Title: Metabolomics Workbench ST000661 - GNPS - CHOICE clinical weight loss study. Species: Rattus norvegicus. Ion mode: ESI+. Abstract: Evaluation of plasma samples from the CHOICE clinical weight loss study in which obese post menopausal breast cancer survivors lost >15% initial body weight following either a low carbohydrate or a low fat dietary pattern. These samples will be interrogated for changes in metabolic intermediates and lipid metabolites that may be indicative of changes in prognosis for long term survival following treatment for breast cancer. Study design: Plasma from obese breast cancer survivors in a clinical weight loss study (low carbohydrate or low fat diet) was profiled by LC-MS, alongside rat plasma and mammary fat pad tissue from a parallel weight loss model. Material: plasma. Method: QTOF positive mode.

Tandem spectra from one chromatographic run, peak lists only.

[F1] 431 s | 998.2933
|Ion m/z|relative abundance|
|-----|-----|
|147.066|23|
|207.033|31|
|221.085|52|
|223.064|63|
|267.000|111|
|281.052|265|
|295.104|20|
|297.083|68|
|299.063|19|
|341.020|275|
|355.072|635|
|359.029|21|
|371.103|797|
|415.038|61|
|429.091|621|
|445.122|558|
|503.109|344|
|519.141|125|
|577.126|23|
|593.159|25|
|651.148|17|
|725.166|32|
|741.199|29|
|947.223|35|
|963.257|433|
|995.118|36|
|998.294|999|

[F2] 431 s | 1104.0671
|Ion m/z|relative abundance|
|-----|-----|
|147.067|51|
|207.033|74|
|221.085|58|
|223.065|56|
|250.968|34|
|264.270|41|
|267.000|238|
|281.053|457|
|297.081|73|
|299.066|64|
|324.987|37|
|326.966|54|
|341.020|682|
|355.072|999|
|359.029|116|
|371.103|523|
|415.039|222|
|429.090|691|
|445.122|322|
|489.063|22|
|503.108|99|
|503.128|26|
|516.511|24|
|519.144|37|
|534.530|396|
|552.531|70|
|552.557|69|
|998.295|43|
|1044.171|29|
|1044.197|43|

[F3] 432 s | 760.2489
|Ion m/z|relative abundance|
|-----|-----|
|124.999|72|
|147.071|29|
|149.137|22|
|184.074|999|
|185.076|117|
|223.062|73|
|281.054|229|
|282.046|20|
|287.241|21|
|337.272|208|
|337.300|56|
|341.019|86|
|355.072|242|
|371.107|287|
|372.230|23|
|417.043|37|
|429.083|101|
|445.138|64|
|504.108|73|
|505.108|136|
|506.381|96|
|741.633|33|
|742.213|83|
|757.797|33|

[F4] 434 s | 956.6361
|Ion m/z|relative abundance|
|-----|-----|
|184.074|219|
|762.605|999|
|838.625|103|
|956.633|272|

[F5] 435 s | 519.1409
|Ion m/z|relative abundance|
|-----|-----|
|73.047|35|
|147.067|176|
|147.086|24|
|149.047|33|
|207.033|112|
|221.084|35|
|221.099|30|
|248.987|32|
|265.023|148|
|280.203|45|
|281.051|999|
|299.062|128|
|326.971|250|
|341.015|122|
|415.047|336|
|503.111|418|
|519.143|325|

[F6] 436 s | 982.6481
|Ion m/z|relative abundance|
|-----|-----|
|184.074|290|
|788.621|999|
|982.655|205|

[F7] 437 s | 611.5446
|Ion m/z|relative abundance|
|-----|-----|
|71.088|24|
|83.087|15|
|95.090|22|
|121.106|37|
|131.085|29|
|137.098|13|
|145.102|20|
|161.129|7|
|203.182|40|
|307.301|270|
|355.066|42|
|519.480|51|
|579.563|14|
|611.542|999|

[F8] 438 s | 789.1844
|Ion m/z|relative abundance|
|-----|-----|
|86.098|22|
|125.000|51|
|184.074|999|
|786.126|53|
|786.172|21|

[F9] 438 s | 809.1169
|Ion m/z|relative abundance|
|-----|-----|
|184.074|887|
|624.570|380|
|625.570|647|
|625.614|457|
|749.556|999|
|749.578|529|
|784.578|85|
|784.597|170|
|809.111|692|

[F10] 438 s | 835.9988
|Ion m/z|relative abundance|
|-----|-----|
|184.072|418|
|185.077|74|
|223.063|49|
|265.022|37|
|266.999|134|
|268.000|76|
|269.011|43|
|281.053|194|
|282.050|60|
|283.046|89|
|341.025|135|
|342.022|104|
|343.016|147|
|355.070|345|
|356.074|194|
|357.067|295|
|371.103|415|
|372.106|253|
|373.103|284|
|429.087|132|
|430.096|119|
|431.087|175|
|445.125|187|
|446.121|199|
|447.120|180|
|449.099|39|
|505.115|67|
|521.135|85|
|650.575|43|
|650.593|38|
|651.595|224|
|652.591|598|
|775.595|114|
|776.587|999|
|810.609|64|
|833.021|65|

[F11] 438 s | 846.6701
|Ion m/z|relative abundance|
|-----|-----|
|184.074|158|
|788.618|999|

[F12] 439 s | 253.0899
|Ion m/z|relative abundance|
|-----|-----|
|59.064|457|
|88.938|33|
|114.953|45|
|116.969|805|
|134.979|69|
|152.988|38|
|195.036|999|
|253.089|85|

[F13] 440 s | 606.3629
|Ion m/z|relative abundance|
|-----|-----|
|57.074|52|
|147.118|48|
|159.081|66|
|193.042|49|
|205.043|43|
|213.165|61|
|214.167|57|
|215.143|157|
|216.147|123|
|223.053|354|
|224.056|192|
|225.068|43|
|241.064|102|
|242.067|56|
|243.175|64|
|244.178|68|
|271.207|287|
|272.210|399|
|279.116|999|
|280.119|827|
|297.126|149|
|298.130|134|
|305.034|43|
|335.179|614|
|336.182|772|
|343.087|123|
|344.091|103|
|361.099|68|
|362.103|56|
|400.154|46|
|418.164|44|
|438.135|60|
|493.191|62|
|494.197|177|
|550.259|285|
|604.402|120|

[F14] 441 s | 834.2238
|Ion m/z|relative abundance|
|-----|-----|
|207.034|15|
|223.064|54|
|267.000|60|
|281.052|110|
|297.083|47|
|299.062|14|
|341.019|91|
|355.072|416|
|371.103|479|
|429.091|163|
|445.122|220|
|447.104|27|
|503.109|11|
|521.120|11|
|650.584|10|
|774.582|14|
|834.224|999|

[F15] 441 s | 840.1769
|Ion m/z|relative abundance|
|-----|-----|
|184.074|140|
|185.074|12|
|223.066|20|
|224.060|6|
|226.062|6|
|266.998|9|
|267.013|20|
|268.999|20|
|269.996|7|
|281.050|34|
|283.055|19|
|324.982|7|
|341.018|15|
|343.023|12|
|344.023|7|
|355.073|78|
|356.076|26|
|357.069|51|
|358.076|37|
|359.075|25|
|361.053|10|
|371.097|35|
|372.106|15|
|373.099|32|
|374.096|18|
|374.115|5|
|375.096|28|
|376.093|25|
|429.096|11|
|433.092|6|
|434.091|11|
|447.122|8|
|449.108|8|
|836.593|8|
|838.618|19|
|840.188|999|

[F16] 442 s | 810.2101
|Ion m/z|relative abundance|
|-----|-----|
|184.073|22|
|557.167|29|
|616.179|999|
|810.210|897|

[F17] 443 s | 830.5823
|Ion m/z|relative abundance|
|-----|-----|
|184.074|259|
|625.520|11|
|647.511|76|
|647.534|27|
|668.614|17|
|771.500|96|
|771.573|6|
|814.636|112|
|830.580|999|

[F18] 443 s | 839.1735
|Ion m/z|relative abundance|
|-----|-----|
|124.999|89|
|184.074|999|
|224.061|76|
|225.059|38|
|268.994|65|
|269.995|37|
|281.050|104|
|282.051|47|
|283.052|76|
|284.047|104|
|300.077|117|
|355.064|101|
|356.070|189|
|357.069|195|
|358.073|210|
|359.064|62|
|360.067|86|
|371.103|126|
|372.105|203|
|373.100|253|
|374.102|161|
|375.094|112|
|375.128|44|
|376.101|71|
|431.095|111|
|445.115|36|
|446.129|48|
|447.119|214|
|448.122|252|
|449.118|119|
|626.996|187|
|645.021|86|
|771.502|94|
|821.039|93|
|821.064|65|
|836.560|114|

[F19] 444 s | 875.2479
|Ion m/z|relative abundance|
|-----|-----|
|59.064|106|
|184.072|88|
|486.972|15|
|575.520|24|
|601.519|8|
|681.030|17|
|815.556|57|
|816.671|66|
|836.623|29|
|837.646|38|
|857.761|16|
|860.615|88|
|864.631|10|
|864.667|70|
|875.253|999|

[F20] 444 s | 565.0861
|Ion m/z|relative abundance|
|-----|-----|
|116.969|29|
|195.037|268|
|268.951|30|
|311.000|56|
|329.011|150|
|353.045|27|
|371.056|999|
|565.087|88|

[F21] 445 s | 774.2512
|Ion m/z|relative abundance|
|-----|-----|
|184.073|999|
|184.094|29|
|185.074|50|
|266.998|47|
|281.049|43|
|297.087|30|
|341.019|82|
|341.049|24|
|355.070|303|
|371.101|241|
|429.088|67|
|445.120|191|
|519.143|29|
|572.585|31|
|579.541|21|
|632.559|33|
|755.647|24|
|774.250|546|

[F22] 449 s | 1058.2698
|Ion m/z|relative abundance|
|-----|-----|
|221.084|10|
|267.002|13|
|281.052|42|
|297.084|9|
|341.018|33|
|355.070|146|
|371.103|71|
|400.985|13|
|415.040|11|
|429.090|115|
|445.121|54|
|475.004|11|
|489.054|19|
|503.112|42|
|505.089|9|
|519.143|12|
|563.078|27|
|577.130|16|
|579.108|15|
|637.106|6|
|653.128|34|
|727.148|27|
|785.142|7|
|801.155|10|
|1021.245|27|
|1023.214|19|
|1023.255|10|
|1058.282|999|

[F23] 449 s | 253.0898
|Ion m/z|relative abundance|
|-----|-----|
|59.064|481|
|88.938|22|
|114.952|31|
|116.968|828|
|134.978|54|
|152.989|34|
|195.036|999|
|253.090|91|

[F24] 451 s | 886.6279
|Ion m/z|relative abundance|
|-----|-----|
|59.061|7|
|184.079|26|
|681.594|10|
|703.566|162|
|703.592|12|
|827.517|5|
|827.554|37|
|852.680|11|
|883.897|5|
|886.631|999|

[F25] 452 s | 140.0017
|Ion m/z|relative abundance|
|-----|-----|
|54.987|43|
|54.994|158|
|71.954|329|
|98.976|999|
|123.043|43|

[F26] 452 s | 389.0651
|Ion m/z|relative abundance|
|-----|-----|
|116.969|310|
|134.979|47|
|152.990|23|
|195.037|999|
|371.056|160|
|389.067|53|

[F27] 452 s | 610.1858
|Ion m/z|relative abundance|
|-----|-----|
|73.049|14|
|147.065|28|
|221.085|89|
|267.001|93|
|281.052|103|
|326.968|29|
|355.072|502|
|371.101|17|
|400.986|64|
|415.038|47|
|489.059|19|
|577.132|20|
|610.187|999|

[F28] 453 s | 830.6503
|Ion m/z|relative abundance|
|-----|-----|
|184.073|44|
|394.185|10|
|616.185|26|
|647.497|18|
|647.513|7|
|668.662|6|
|771.495|42|
|827.946|5|
|828.017|8|
|830.652|999|

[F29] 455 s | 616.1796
|Ion m/z|relative abundance|
|-----|-----|
|498.152|20|
|557.167|77|
|557.189|11|
|614.536|22|
|616.177|999|

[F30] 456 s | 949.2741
|Ion m/z|relative abundance|
|-----|-----|
|59.069|45|
|116.966|85|
|195.035|999|
|400.997|118|
|429.090|244|
|504.110|88|
|711.110|105|
|919.094|475|
|949.272|181|
